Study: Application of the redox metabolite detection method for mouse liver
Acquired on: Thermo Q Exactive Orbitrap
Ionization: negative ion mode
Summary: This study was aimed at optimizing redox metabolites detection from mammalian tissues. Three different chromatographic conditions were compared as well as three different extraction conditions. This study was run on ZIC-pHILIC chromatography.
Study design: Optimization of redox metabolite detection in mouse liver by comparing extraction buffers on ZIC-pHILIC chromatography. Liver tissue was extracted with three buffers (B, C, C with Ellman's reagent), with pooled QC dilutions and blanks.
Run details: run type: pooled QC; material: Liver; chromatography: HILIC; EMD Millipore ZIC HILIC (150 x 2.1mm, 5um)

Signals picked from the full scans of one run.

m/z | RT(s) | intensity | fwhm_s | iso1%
167.108 | 131 | 2.0e4 | 24 | -
175.025 | 131 | 2.0e4 | 10 | -
554.312 | 132 | 4.6e4 | 12 | -
311.296 | 133 | 3.2e4 | 69 | -
170.082 | 133 | 3.1e4 | 12 | -
125.061 | 133 | 3.1e4 | 41 | -
199.134 | 133 | 2.9e4 | 54 | -
173.118 | 133 | 2.7e4 | 18 | -
262.153 | 133 | 2.2e4 | 13 | -
242.176 | 134 | 8.8e4 | 7 | -
103.999 | 134 | 3.8e4 | 98 | -
795.563 | 134 | 2.6e4 | 7 | -
153.092 | 134 | 2.6e4 | 13 | -
361.203 | 136 | 6.3e4 | 8 | -
381.232 | 136 | 2.5e4 | 4 | -
226.181 | 136 | 2.2e4 | 21 | -
559.335 | 136 | 2.0e4 | 13 | -
227.129 | 136 | 2.0e4 | 15 | -
207.058 | 137 | 5.4e4 | 12 | -
186.114 | 137 | 4.7e4 | 9 | -
187.007 | 137 | 3.8e4 | 7 | -
431.230 | 137 | 2.6e4 | 7 | -
116.935 | 137 | 2.5e4 | 12 | -
179.056 | 137 | 2.1e4 | 15 | -
239.129 | 137 | 2.0e4 | 10 | -
234.150 | 137 | 1.8e4 | 6 | -
536.266 | 138 | 2.1e4 | 12 | -
153.019 | 139 | 1.1e5 | 7 | -
96.977 | 139 | 1.1e5 | 57 | -
516.279 | 139 | 4.3e4 | 3 | -
93.019 | 139 | 4.2e4 | 7 | -
223.034 | 139 | 3.4e4 | 7 | -
96.970 | 139 | 3.3e4 | 75 | -
225.008 | 139 | 3.2e4 | 10 | -
157.051 | 139 | 2.7e4 | 75 | -
209.055 | 139 | 2.3e4 | 10 | -
473.327 | 139 | 2.2e4 | 12 | -
130.096 | 139 | 2.1e4 | 7 | -
253.145 | 139 | 2.0e4 | 7 | -
213.113 | 139 | 1.8e4 | 7 | -
299.259 | 139 | 1.8e4 | 12 | -
221.038 | 140 | 1.0e5 | 7 | -
215.020 | 140 | 6.7e4 | 9 | -
114.936 | 140 | 5.6e4 | 15 | -
213.015 | 140 | 2.6e4 | 81 | -
397.227 | 140 | 2.3e4 | 18 | -
140.035 | 140 | 2.2e4 | 15 | -
228.015 | 140 | 2.1e4 | 12 | -
228.160 | 140 | 1.9e4 | 3 | -
345.208 | 140 | 1.8e4 | 12 | -
169.087 | 142 | 5.2e4 | 87 | -
243.171 | 142 | 2.0e4 | 7 | -
207.012 | 143 | 1.1e5 | 9 | -
145.077 | 143 | 4.1e4 | 12 | -
232.925 | 143 | 3.8e4 | 3 | -
125.024 | 143 | 3.1e4 | 31 | -
138.942 | 143 | 2.7e4 | 9 | -
185.028 | 143 | 2.2e4 | 7 | -
130.993 | 143 | 1.9e4 | 10 | -
257.176 | 144 | 1.9e4 | 7 | -
251.086 | 144 | 1.9e4 | 6 | -
147.020 | 145 | 8.7e4 | 10 | -
182.046 | 145 | 3.4e4 | 8 | -
365.234 | 145 | 3.4e4 | 6 | -
279.992 | 145 | 2.5e4 | 3 | -
130.931 | 145 | 2.5e4 | 13 | -
391.604 | 145 | 2.1e4 | 6 | -
228.124 | 145 | 2.0e4 | 5 | -
236.002 | 145 | 2.0e4 | 6 | -
295.265 | 145 | 1.9e4 | 12 | -
235.134 | 145 | 1.8e4 | 8 | -
254.698 | 146 | 1.6e5 | 5 | -
428.112 | 146 | 1.5e5 | 6 | 23
171.103 | 146 | 1.3e5 | 84 | -
199.976 | 146 | 1.1e5 | 8 | -
125.988 | 146 | 7.7e4 | 6 | -
161.036 | 146 | 7.0e4 | 8 | -
149.061 | 146 | 6.1e4 | 9 | -
344.036 | 146 | 5.3e4 | 6 | -
192.013 | 146 | 3.9e4 | 6 | -
229.156 | 146 | 3.5e4 | 6 | -
127.040 | 146 | 3.3e4 | 26 | -
141.983 | 146 | 3.3e4 | 6 | -
93.019 | 146 | 3.2e4 | 8 | -
238.128 | 146 | 3.1e4 | 12 | -
193.035 | 146 | 3.1e4 | 6 | -
255.032 | 146 | 2.8e4 | 8 | -
114.020 | 146 | 2.8e4 | 12 | -
514.673 | 146 | 2.6e4 | 5 | -
191.108 | 146 | 2.5e4 | 21 | -
407.281 | 146 | 2.1e4 | 5 | -
168.013 | 146 | 2.0e4 | 9 | -
240.051 | 146 | 1.8e4 | 8 | -
253.145 | 146 | 1.8e4 | 17 | -
399.086 | 147 | 5.8e4 | 5 | -
206.082 | 148 | 1.5e5 | 6 | -
135.056 | 148 | 1.4e5 | 6 | -
202.109 | 148 | 1.2e5 | 6 | -
236.092 | 148 | 8.8e4 | 3 | -
170.082 | 148 | 4.5e4 | 8 | -
180.034 | 148 | 3.4e4 | 27 | -
111.045 | 148 | 3.3e4 | 43 | -
377.589 | 148 | 3.1e4 | 2 | -
264.043 | 148 | 2.7e4 | 3 | -
109.041 | 148 | 2.5e4 | 8 | -
142.051 | 148 | 2.0e4 | 33 | -
297.111 | 148 | 2.0e4 | 5 | -
280.207 | 148 | 1.8e4 | 9 | -
162.960 | 149 | 3.9e4 | 12 | -
123.009 | 149 | 2.4e4 | 26 | -
162.093 | 149 | 2.0e4 | 8 | -
77.970 | 149 | 1.9e4 | 12 | -
220.887 | 151 | 2.9e4 | 5 | -
213.143 | 151 | 2.5e4 | 48 | -
123.045 | 151 | 1.9e4 | 39 | -
183.968 | 151 | 1.8e4 | 8 | -
93.019 | 152 | 3.9e4 | 8 | -
222.026 | 152 | 3.5e4 | 16 | -
141.056 | 152 | 2.2e4 | 32 | -
187.061 | 152 | 2.1e4 | 11 | -
159.103 | 152 | 2.1e4 | 12 | -
179.056 | 154 | 2.5e4 | 8 | -
125.097 | 154 | 2.2e4 | 20 | -
194.906 | 155 | 9.0e4 | 8 | -
171.012 | 155 | 8.1e4 | 12 | -
154.947 | 155 | 5.9e4 | 62 | -
232.925 | 155 | 3.7e4 | 15 | -
322.907 | 155 | 3.1e4 | 5 | -
154.015 | 155 | 2.1e4 | 20 | -
233.191 | 155 | 1.9e4 | 5 | -
394.966 | 156 | 1.2e5 | 4 | 16
364.991 | 156 | 1.8e4 | 6 | -
86.000 | 157 | 1.8e5 | 77 | -
146.966 | 157 | 1.2e5 | 56 | -
161.989 | 157 | 7.1e4 | 68 | -
105.989 | 157 | 6.3e4 | 72 | -
90.971 | 157 | 4.5e4 | 62 | -
277.129 | 157 | 3.1e4 | 21 | -
117.929 | 157 | 2.9e4 | 6 | -
107.036 | 157 | 2.7e4 | 6 | -
114.020 | 157 | 2.5e4 | 11 | -
275.168 | 157 | 2.0e4 | 11 | -
197.155 | 157 | 2.0e4 | 14 | -
160.949 | 157 | 1.8e4 | 20 | -
308.963 | 157 | 1.8e4 | 5 | -
341.196 | 158 | 2.2e4 | 12 | -
185.009 | 160 | 1.3e5 | 12 | -
192.067 | 160 | 2.2e4 | 15 | -
276.932 | 160 | 2.1e4 | 5 | -
80.012 | 160 | 2.1e4 | 20 | -
149.001 | 161 | 1.1e5 | 12 | -
94.977 | 161 | 2.0e4 | 9 | -
147.020 | 163 | 9.4e4 | 8 | -
236.048 | 163 | 6.6e4 | 21 | -
220.936 | 163 | 4.1e4 | 13 | -
130.087 | 163 | 3.6e4 | 41 | -
171.999 | 163 | 3.2e4 | 15 | -
166.023 | 163 | 2.9e4 | 42 | -
238.045 | 163 | 2.8e4 | 11 | -
183.139 | 163 | 2.6e4 | 11 | -
122.995 | 163 | 2.6e4 | 60 | -
162.957 | 163 | 2.4e4 | 8 | -
313.079 | 163 | 2.2e4 | 6 | -
126.092 | 163 | 2.1e4 | 12 | -
119.050 | 163 | 1.9e4 | 26 | -
158.082 | 164 | 9.8e4 | 21 | -
112.040 | 164 | 3.0e4 | 24 | -
256.046 | 164 | 2.6e4 | 15 | -
206.163 | 164 | 2.1e4 | 18 | -
131.071 | 166 | 5.6e4 | 32 | -
221.182 | 166 | 3.1e4 | 12 | -
322.908 | 166 | 1.9e4 | 6 | -
295.207 | 166 | 1.8e4 | 12 | -
170.002 | 167 | 1.3e5 | 12 | -
261.937 | 167 | 3.0e4 | 9 | -
181.992 | 167 | 2.8e4 | 62 | -
94.030 | 167 | 2.0e4 | 11 | -
159.103 | 169 | 2.6e4 | 33 | -
162.093 | 169 | 2.3e4 | 15 | -
213.150 | 169 | 2.2e4 | 6 | -
429.115 | 169 | 2.1e4 | 23 | -
153.992 | 169 | 2.1e4 | 8 | -
360.889 | 169 | 2.0e4 | 9 | -
295.264 | 169 | 1.8e4 | 17 | -
220.147 | 170 | 3.8e4 | 8 | -
156.067 | 170 | 3.8e4 | 15 | -
221.118 | 170 | 2.4e4 | 5 | -
97.030 | 170 | 2.0e4 | 36 | -
235.134 | 170 | 2.0e4 | 17 | -
187.061 | 170 | 1.9e4 | 9 | -
72.970 | 172 | 2.6e4 | 38 | -
246.992 | 172 | 2.4e4 | 6 | -
130.993 | 172 | 2.0e4 | 6 | -
395.390 | 172 | 1.8e4 | 18 | -
188.986 | 173 | 1.3e5 | 11 | -
428.112 | 173 | 1.0e5 | 20 | -
430.109 | 173 | 5.1e4 | 6 | -
195.004 | 173 | 3.6e4 | 50 | -
310.878 | 173 | 3.4e4 | 30 | -
126.976 | 173 | 2.7e4 | 51 | -
